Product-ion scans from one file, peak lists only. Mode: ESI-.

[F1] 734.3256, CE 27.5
mz 61.988 | ab 1.000

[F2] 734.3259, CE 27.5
mz 61.988 | ab 1.000

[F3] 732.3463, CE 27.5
mz 61.988 | ab 1.000

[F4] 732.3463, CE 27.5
mz 61.988 | ab 1.000

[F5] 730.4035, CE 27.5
mz 61.988 | ab 1.000

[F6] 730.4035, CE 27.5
mz 61.988 | ab 1.000

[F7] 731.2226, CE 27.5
mz 60.993 | ab 0.185
mz 87.009 | ab 0.044
mz 88.988 | ab 1.000
mz 89.024 | ab 0.249
mz 481.152 | ab 0.141
mz 482.157 | ab 0.074
mz 514.149 | ab 0.070
mz 555.189 | ab 0.355
mz 556.192 | ab 0.113
mz 572.156 | ab 0.055
mz 659.237 | ab 0.257
mz 660.239 | ab 0.094

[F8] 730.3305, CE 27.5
mz 61.988 | ab 1.000

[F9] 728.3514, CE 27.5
mz 61.988 | ab 1.000

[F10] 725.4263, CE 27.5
mz 61.988 | ab 0.058
mz 78.959 | ab 0.487
mz 96.970 | ab 0.066
mz 152.996 | ab 0.358
mz 171.007 | ab 0.047
mz 171.103 | ab 0.137
mz 209.118 | ab 0.374
mz 210.122 | ab 0.045
mz 227.129 | ab 0.071
mz 241.012 | ab 0.052
mz 255.233 | ab 1.000
mz 256.237 | ab 0.107
mz 437.160 | ab 0.042
mz 693.400 | ab 0.082
mz 725.425 | ab 0.847

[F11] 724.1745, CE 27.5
mz 59.014 | ab 0.053
mz 61.988 | ab 1.000
mz 209.118 | ab 0.042
mz 283.025 | ab 0.044
mz 501.322 | ab 0.065
mz 502.325 | ab 0.055
mz 503.337 | ab 0.120

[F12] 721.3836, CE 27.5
mz 59.014 | ab 0.315
mz 61.988 | ab 0.239
mz 209.118 | ab 0.068
mz 469.296 | ab 0.417
mz 470.298 | ab 0.081
mz 499.306 | ab 1.000
mz 500.310 | ab 0.215

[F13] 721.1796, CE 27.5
mz 61.988 | ab 0.274
mz 137.025 | ab 0.028
mz 399.049 | ab 0.027
mz 414.037 | ab 0.167
mz 415.039 | ab 0.033
mz 442.073 | ab 0.026
mz 459.072 | ab 0.119
mz 460.077 | ab 0.046
mz 471.068 | ab 0.032
mz 486.096 | ab 0.385
mz 487.102 | ab 0.094
mz 497.090 | ab 0.022
mz 501.082 | ab 0.081
mz 502.090 | ab 0.059
mz 541.114 | ab 0.032
mz 649.157 | ab 0.262
mz 650.162 | ab 0.052
mz 721.179 | ab 1.000

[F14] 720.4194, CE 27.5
mz 61.988 | ab 1.000

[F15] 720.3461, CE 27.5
mz 61.988 | ab 1.000

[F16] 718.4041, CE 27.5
mz 61.988 | ab 1.000
mz 209.119 | ab 0.041

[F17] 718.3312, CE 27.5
mz 61.988 | ab 1.000

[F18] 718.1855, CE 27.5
mz 61.988 | ab 1.000

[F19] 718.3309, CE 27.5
mz 61.988 | ab 1.000

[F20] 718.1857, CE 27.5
mz 61.988 | ab 1.000

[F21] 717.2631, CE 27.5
mz 67.019 | ab 0.041
mz 85.030 | ab 0.045
mz 87.009 | ab 0.049
mz 93.035 | ab 0.257
mz 111.045 | ab 0.048
mz 119.050 | ab 0.112
mz 163.040 | ab 0.115
mz 173.046 | ab 0.441
mz 191.056 | ab 1.000
mz 337.093 | ab 0.471
mz 338.096 | ab 0.054

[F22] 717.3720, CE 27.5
mz 61.988 | ab 0.397
mz 83.050 | ab 0.042
mz 209.118 | ab 1.000
mz 210.122 | ab 0.077
mz 211.134 | ab 0.623
mz 212.137 | ab 0.055
mz 227.129 | ab 0.144
mz 253.093 | ab 0.072

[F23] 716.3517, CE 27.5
mz 61.988 | ab 1.000

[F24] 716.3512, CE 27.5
mz 61.988 | ab 1.000

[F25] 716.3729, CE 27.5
mz 61.988 | ab 1.000

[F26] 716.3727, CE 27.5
mz 61.988 | ab 1.000

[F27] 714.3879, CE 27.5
mz 61.988 | ab 1.000

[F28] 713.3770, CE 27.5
mz 59.014 | ab 0.152
mz 61.988 | ab 0.500
mz 183.139 | ab 0.067
mz 195.139 | ab 0.073
mz 205.123 | ab 0.075
mz 211.134 | ab 1.000
mz 212.137 | ab 0.077
mz 223.134 | ab 0.743
mz 224.137 | ab 0.054
mz 253.092 | ab 0.071
mz 447.223 | ab 0.090
mz 459.223 | ab 0.111

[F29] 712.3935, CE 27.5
mz 61.988 | ab 1.000

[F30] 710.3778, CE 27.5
mz 61.988 | ab 1.000
